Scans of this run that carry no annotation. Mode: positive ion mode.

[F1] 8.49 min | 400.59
strong (>30%): 259.39 273.38 287.41 291.41 305.44 319.43 323.47 333.46 337.50 351.49 365.52 365.56 383.55
medium (5-30%): 245.36 319.47 383.51 400.68

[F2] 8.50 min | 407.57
strong (>30%): 269.38 329.46 345.51 373.53 375.52 389.55 391.56 407.57
medium (5-30%): 241.36 285.43 313.45 315.44 327.48 347.49 391.53 407.54

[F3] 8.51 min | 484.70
strong (>30%): 359.50 373.53 377.50 377.53 391.53 391.56 401.56 405.56 405.59 419.55 419.59 437.58 437.61 451.61 451.64 452.65 469.67
medium (5-30%): 433.65 451.68 470.68

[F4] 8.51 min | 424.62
strong (>30%): 389.55 407.57 424.66
medium (5-30%): 287.41 301.44 315.43 329.46 343.49 347.49 357.49 361.52 371.52 375.52 389.58 393.54 407.61 424.62

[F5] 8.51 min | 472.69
strong (>30%): 317.45 345.48 359.50 363.50 373.50 377.53 391.53 391.56 395.56 405.56 405.59 423.58 437.61 437.65 438.62 455.64
medium (5-30%): 419.59 472.77

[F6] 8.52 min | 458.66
strong (>30%): 303.42 331.45 349.47 363.50 377.50 377.53 381.53 391.53 391.56 395.56 405.59 409.55 409.59 423.58 423.62 441.61
medium (5-30%): 458.75

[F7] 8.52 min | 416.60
strong (>30%): 243.34 261.37 279.40 289.39 303.42 307.42 321.45 335.44 339.48 349.47 349.51 353.51 367.50 381.53 399.56
medium (5-30%): 381.57 416.69 416.73

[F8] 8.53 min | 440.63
strong (>30%): 313.42 327.48 345.48 345.51 363.50 373.50 373.53 377.53 387.56 391.53 391.56 405.56 405.59 423.58 423.62 440.63 440.72
medium (5-30%): 440.66

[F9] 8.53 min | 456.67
strong (>30%): 131.20 361.52 389.54 407.54 407.57 421.57 421.60 439.63
medium (5-30%): 329.46 343.49 347.49 379.51 379.55 393.58 403.57 439.59 439.73 456.68

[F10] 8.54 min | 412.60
strong (>30%): 257.37 303.42 317.45 335.48 345.48 349.51 363.50 377.53 377.57 395.56
medium (5-30%): 275.40 285.39 289.43 299.42 331.48 412.61 412.69

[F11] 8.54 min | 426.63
strong (>30%): 273.38 301.41 315.43 319.43 333.46 333.50 351.49 361.49 361.52 365.52 379.51 379.55 393.54 393.58 411.57 411.61

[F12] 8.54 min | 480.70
strong (>30%): 173.55 371.52 385.55 389.55 399.58 403.57 413.57 417.60 427.60 427.63 431.56 431.60 445.63 445.66 446.63 449.63 463.62 463.66 463.69 480.70
medium (5-30%): 462.73 464.66 480.67 480.77

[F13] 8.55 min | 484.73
strong (>30%): 329.46 357.49 375.52 389.55 403.57 407.57 417.57 417.60 421.60 431.60 431.63 435.60 435.63 436.60 449.63 449.66 450.63 467.65 467.69 468.66
medium (5-30%): 450.67 484.70

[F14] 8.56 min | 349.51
strong (>30%): 151.23 187.30 211.32 215.32 229.35 243.38 257.37 271.40 289.43 299.42 303.46 317.45 331.48 333.50 349.51 349.55
medium (5-30%): 115.15

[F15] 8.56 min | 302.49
strong (>30%): 109.17 235.37 267.42 285.42
medium (5-30%): 113.17 121.18 127.20 161.26 163.24 189.31 207.31 207.34 217.34 225.34 253.39 267.39

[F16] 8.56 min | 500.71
strong (>30%): 173.54 343.46 347.46 375.52 393.54 403.54 407.57 421.57 425.60 435.56 435.60 435.63 449.63 449.66 453.59 453.63 453.66 467.62 467.66 467.69 468.66 485.69

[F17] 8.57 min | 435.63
strong (>30%): 173.55 357.52 373.53 387.53 401.56 401.59 403.58 417.60 418.61 419.59 419.62 435.59 435.63
medium (5-30%): 195.25 359.50 385.55 403.54 435.73

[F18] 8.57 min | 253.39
strong (>30%): 139.21 179.25 193.28 253.39
medium (5-30%): 119.20 133.23 137.23 147.23 151.22 165.25 175.29 179.28 193.31 221.34 225.34 235.37

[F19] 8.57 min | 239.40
strong (>30%): 179.28 239.40
medium (5-30%): 81.15 93.16 95.18 105.17 109.21 119.20 123.17 123.20 125.18 133.23 161.26 197.35 207.31 211.38 239.36

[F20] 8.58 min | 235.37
strong (>30%): 175.25 175.29 177.27 189.31 235.37
medium (5-30%): 59.11 119.20 123.20 133.23 147.23 147.26 151.22 161.26 171.29 217.34 235.44

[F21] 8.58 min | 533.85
strong (>30%): 337.59 462.73 463.73 480.75 533.73 533.77
medium (5-30%): 109.17 143.21 155.22 157.26 165.25 181.27 193.28 203.31 243.34 275.36 319.56 338.59 361.49 466.64 467.62 467.66 481.70 481.76 498.71 498.78 499.69 499.73 501.68 515.74 516.70 516.74 517.72 517.76 533.69 533.93

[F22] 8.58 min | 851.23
strong (>30%): 173.54
medium (5-30%): 105.17 107.17 112.29 126.32 126.88 130.18 163.70 166.42 192.14 213.34 237.33 263.32 268.12 316.43 351.49 399.54 423.58 459.66 767.73 795.72 834.16 851.33
weak (<5%): 92.92 94.23

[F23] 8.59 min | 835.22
strong (>30%): 173.54
medium (5-30%): 99.36 105.92 106.67 107.44 109.67 114.19 125.40 126.18 131.55 135.10 135.10 136.30 137.80 152.99 153.00 153.93 154.76 158.27 171.16 171.36 175.32 194.01 207.02 238.23 246.89 289.79 573.50 661.40 706.37 835.33
weak (<5%): 120.27

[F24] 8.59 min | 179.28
strong (>30%): 91.14 105.17 119.20 133.23 161.26 179.28
medium (5-30%): 55.07 67.12 79.13 81.15 93.16 95.14 107.19 117.19 135.21 143.23 151.26
weak (<5%): 55.99 69.10 105.14 115.09 138.12

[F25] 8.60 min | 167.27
strong (>30%): 79.13 91.14 93.16 107.19 135.21
medium (5-30%): 55.07 57.09 85.04 95.14 103.07 105.17 107.16 109.17 117.19 121.22 139.21 149.24 167.24 167.27
weak (<5%): 90.11 91.95 114.90 135.18

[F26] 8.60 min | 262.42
strong (>30%): 153.24 181.27 199.29 213.32
medium (5-30%): 93.16 107.19 125.22 135.21 167.27 185.30
weak (<5%): 55.07 91.14 115.15 117.19 163.24 171.27

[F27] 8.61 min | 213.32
strong (>30%): 107.19 125.22 153.24
medium (5-30%): 55.07 79.13 81.15 91.14 93.16 111.15 117.19 135.21 163.24 181.27 199.29
weak (<5%): 55.11 67.12 85.11 95.14 115.15

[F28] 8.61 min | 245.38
strong (>30%): 125.22 153.24 181.27
medium (5-30%): 55.07 79.13 91.14 93.16 107.19 117.19 135.21 167.27 199.29 213.32 227.41
weak (<5%): 81.15 115.15 163.24 181.36

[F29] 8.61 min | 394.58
strong (>30%): 137.20 347.49 359.50 377.53
medium (5-30%): 155.22 203.27 205.29 317.45 329.46 331.48 333.46 345.48 360.51 377.57 378.54 394.58

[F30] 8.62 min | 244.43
strong (>30%): 226.40
medium (5-30%): 55.11 81.15 83.17 93.16 95.18 97.20 107.19 121.22 125.22 153.24 163.31 180.35 181.27 198.38 208.38
weak (<5%): 55.07

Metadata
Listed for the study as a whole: Synechococcus, environmental samples
Instrument: Orbitrap ID-X
Preparation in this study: Solid-phase extraction (PPL) of marine DOM and algal extracts; LC-MS/MS on Orbitrap ID-X, positive mode, data-dependent MS2.
Method: Orbitrap ID-X, positive mode, MS2
Extract: PPL solid-phase extraction
Dataset: DOM Interlab-LCMS 2021 - lab13
Repository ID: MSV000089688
